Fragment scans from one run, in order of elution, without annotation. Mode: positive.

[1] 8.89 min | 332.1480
99.042 168
123.122 110
137.058 161
146.078 204
149.057 999
193.084 176
207.118 392
209.118 188
243.168 219
251.155 133
255.161 204
257.140 215
274.139 231
291.150 153
299.260 188
304.195 180
313.301 153
330.178 168

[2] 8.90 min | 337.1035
97.007 92
103.074 72
125.063 88
195.102 50
213.115 65
217.154 89
242.150 45
254.114 29
273.252 68
275.211 94
301.083 34
321.301 90
335.181 221
335.247 48
337.103 999

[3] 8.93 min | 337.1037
97.061 83
153.106 73
227.218 80
240.228 29
250.246 78
265.104 62
276.149 53
289.131 55
291.284 34
308.123 46
317.212 53
321.228 56
321.264 76
335.177 136
335.222 63
335.334 85
337.101 999

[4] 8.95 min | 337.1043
83.050 905
95.084 729
97.100 783
100.082 999
151.099 675
171.139 837
189.158 810
207.208 864
219.213 743
267.266 756
273.259 688
291.272 972
295.160 675
306.181 648
318.306 702
319.264 661
319.293 743
335.179 756

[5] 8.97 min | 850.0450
299.925 48
675.983 95
808.003 999
809.013 131
810.005 44
850.045 305

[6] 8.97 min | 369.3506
109.104 533
125.132 428
139.150 399
145.100 504
147.112 999
177.154 552
183.104 485
189.163 399
191.183 485
193.086 514
219.211 514
229.143 476
266.151 342
287.269 809
299.314 476
313.280 419
315.989 314
367.350 609

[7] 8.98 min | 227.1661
102.091 999
127.119 150
151.109 246
191.147 931

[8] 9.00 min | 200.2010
199.099 245
199.130 197
200.161 209
200.200 999

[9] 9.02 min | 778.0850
87.040 210
191.113 76
249.162 75
261.181 94
297.932 123
317.936 96
387.990 99
449.954 98
475.261 75
521.954 119
541.963 101
561.943 86
561.971 141
693.991 999
694.993 203
736.046 297
737.079 129
778.091 208

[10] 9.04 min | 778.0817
117.090 121
124.085 79
243.940 81
247.170 71
269.250 90
285.002 87
297.933 99
299.065 78
309.280 102
357.949 102
449.956 81
469.953 94
561.972 143
562.970 71
693.988 999
694.992 180
736.039 370
778.086 548

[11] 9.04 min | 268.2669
123.071 858
173.136 615
185.115 999
205.119 576
228.038 781
233.122 525
251.192 589

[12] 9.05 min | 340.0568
95.087 138
121.099 172
141.159 100
204.098 172
222.222 113
225.041 194
225.871 122
257.250 100
298.187 152
323.116 155
338.120 75
338.191 174
338.341 266
340.053 999

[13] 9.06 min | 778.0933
171.134 65
203.128 77
234.180 62
297.943 55
299.066 76
309.234 65
357.947 57
371.103 62
429.956 97
449.950 58
541.973 98
561.983 93
599.992 62
693.993 999
695.004 193
736.043 221
737.029 63
778.086 307

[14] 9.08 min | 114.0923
86.055 105
114.093 999

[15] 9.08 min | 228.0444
123.080 59
153.087 62
209.156 135
228.044 999

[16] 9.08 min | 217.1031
192.994 165
217.106 999

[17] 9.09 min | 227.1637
99.045 834
107.087 468
173.126 999
209.147 632

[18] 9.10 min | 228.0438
86.064 63
109.102 75
113.029 51
127.110 84
153.949 59
173.128 43
174.991 59
182.149 14
208.031 33
225.955 15
226.128 57
228.044 999

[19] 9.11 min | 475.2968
176.156 210
223.066 247
228.251 43
251.043 767
251.078 80
252.046 269
291.150 121
299.274 204
307.092 68
325.252 59
361.235 108
363.172 999
364.155 216
413.350 121
419.231 547
420.224 244
431.372 90
473.309 331

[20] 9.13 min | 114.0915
114.056 52
114.091 999

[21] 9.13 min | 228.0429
109.105 113
127.111 58
129.090 132
134.988 50
151.113 112
153.187 49
163.143 113
165.093 107
169.128 135
175.147 52
209.120 60
211.104 77
211.134 60
228.046 999

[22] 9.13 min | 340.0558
111.080 191
182.974 112
197.057 152
198.049 164
209.080 140
237.174 173
240.196 125
277.214 191
280.269 67
281.334 179
321.206 88
338.346 358
340.057 999

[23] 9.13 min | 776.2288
149.044 133
223.063 381
281.051 286
285.012 133
299.059 502
317.938 167
355.069 625
356.077 178
359.030 186
371.103 619
372.098 166
429.092 131
429.947 140
430.087 131
445.125 186
693.995 999
694.993 226
736.047 178

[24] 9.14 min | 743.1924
213.121 104
239.101 122
241.100 128
267.000 118
285.008 110
299.062 999
300.062 345
301.057 279
341.018 150
345.984 129
356.067 164
359.032 299
360.038 122
361.038 185
403.175 107
429.087 240
430.094 399
504.120 331

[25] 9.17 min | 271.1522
135.080 199
161.100 240
177.130 219
197.195 165
219.206 169
255.176 186
271.151 999

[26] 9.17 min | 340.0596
139.148 184
207.997 83
214.093 171
228.041 149
239.134 140
243.211 171
300.033 108
303.237 169
303.312 103
338.119 203
338.336 189
340.056 999

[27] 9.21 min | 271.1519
111.043 97
142.090 30
159.112 144
171.135 116
172.165 57
217.163 89
235.197 104
240.227 110
269.121 142
269.260 85
271.150 999

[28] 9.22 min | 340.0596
97.100 292
225.033 227
225.057 146
261.257 231
297.154 231
320.191 203
321.228 272
322.283 211
323.179 325
338.102 150
338.342 219
340.057 999

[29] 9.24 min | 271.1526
167.106 122
213.198 93
227.194 74
253.137 137
255.161 141
269.266 117
271.153 999

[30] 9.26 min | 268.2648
152.058 40
225.147 157
249.205 136
268.261 999

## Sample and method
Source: Homo sapiens
MS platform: maXis
Preparation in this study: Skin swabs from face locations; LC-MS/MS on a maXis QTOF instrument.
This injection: time: day 1, 24 hours after first use; material: facial skin swab; treatment: Colgate facial cleanser
Project: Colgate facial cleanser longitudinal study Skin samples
